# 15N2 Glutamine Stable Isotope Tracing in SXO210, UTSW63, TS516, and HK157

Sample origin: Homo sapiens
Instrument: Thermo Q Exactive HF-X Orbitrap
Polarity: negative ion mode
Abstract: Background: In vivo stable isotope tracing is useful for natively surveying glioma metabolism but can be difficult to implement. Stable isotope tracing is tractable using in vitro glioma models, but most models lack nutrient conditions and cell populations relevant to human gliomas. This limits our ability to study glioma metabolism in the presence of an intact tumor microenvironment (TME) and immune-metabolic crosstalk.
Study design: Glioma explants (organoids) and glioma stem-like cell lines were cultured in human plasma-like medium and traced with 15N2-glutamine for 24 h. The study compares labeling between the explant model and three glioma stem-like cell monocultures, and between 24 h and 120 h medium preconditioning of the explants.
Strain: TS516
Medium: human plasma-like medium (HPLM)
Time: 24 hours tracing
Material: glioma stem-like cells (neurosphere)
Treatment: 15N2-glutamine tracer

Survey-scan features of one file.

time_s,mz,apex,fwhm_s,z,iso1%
806,172.958,2.1e6,22,-,-
810,168.989,4.1e6,12,-,-
810,94.980,1.1e6,5,-,-
813,119.035,3.4e6,22,-,-
813,137.003,1.3e6,6,1,2
813,191.019,1.1e6,21,-,-
813,165.019,1.0e6,16,-,-
813,212.021,8.3e5,16,-,-
820,194.906,3.0e6,15,-,-
820,101.061,1.8e6,28,-,-
820,73.029,1.5e6,6,-,-
820,191.019,1.3e6,6,-,-
820,94.980,1.3e6,59,-,-
821,168.989,3.8e6,6,-,-
827,168.989,4.1e6,6,-,-
828,137.003,1.3e6,16,-,-
828,191.019,1.2e6,7,-,-
831,172.958,1.9e6,11,-,-
832,73.029,1.5e6,21,-,-
834,155.002,1.8e6,6,-,-
837,194.906,2.5e6,20,-,-
837,73.029,1.5e6,6,-,-
837,191.019,1.3e6,9,-,-
838,221.024,1.5e6,56,-,-
839,119.035,2.7e6,6,-,-
844,116.928,1.4e6,29,-,-
846,406.902,1.3e6,142,1,20
846,191.020,1.2e6,9,-,-
852,191.019,1.3e6,11,-,-
855,73.029,1.6e6,8,-,-
855,165.019,9.2e5,20,-,-
856,194.906,2.1e6,9,-,-
857,172.958,1.8e6,7,-,-
859,168.989,3.8e6,7,-,-
860,119.035,2.7e6,15,-,-
862,73.029,1.5e6,4,-,-
864,141.017,3.2e6,33,-,-
864,179.014,2.6e6,131,-,-
864,328.925,1.2e6,153,1,15
867,101.061,1.7e6,9,-,-
867,221.024,1.6e6,12,1,6
867,137.003,1.5e6,18,1,3
869,172.958,1.8e6,11,-,-
869,73.029,1.5e6,11,-,-
869,191.020,1.4e6,13,-,-
876,168.989,1.8e7,5,-,-
885,239.059,2.7e6,13,1,6
885,163.061,8.2e5,12,1,6
886,168.989,5.9e7,13,1,3
886,223.028,2.7e6,13,1,5
886,234.981,1.7e6,14,1,4
899,94.980,1.1e6,11,-,-
901,168.989,5.1e7,9,-,-
901,239.059,1.9e6,15,1,6
902,234.981,1.4e6,11,-,-
904,384.960,9.3e5,4,-,-
905,223.028,1.6e6,11,1,5
905,94.980,1.5e6,8,-,-
912,94.980,2.6e6,5,-,-
916,94.980,3.1e6,6,-,-
918,384.982,8.7e5,5,-,-
920,94.981,3.3e6,5,-,-
923,223.028,1.8e6,8,1,4
923,239.059,1.8e6,8,-,-
923,169.030,9.9e5,7,1,3
925,384.971,6.9e7,35,1,8
925,234.981,2.2e6,27,1,5
925,169.992,2.2e6,35,-,-
925,73.029,1.1e6,15,1,4
926,94.980,5.4e6,7,-,-
926,83.025,1.8e6,6,-,-
927,106.041,1.6e6,8,-,-
928,94.981,5.3e6,7,-,-
929,119.035,1.2e6,10,1,5
929,87.045,1.0e6,13,-,-
929,141.017,8.5e5,10,1,4
930,101.061,2.9e6,8,1,5
930,163.061,1.7e6,16,-,-
930,168.949,8.2e5,7,-,-
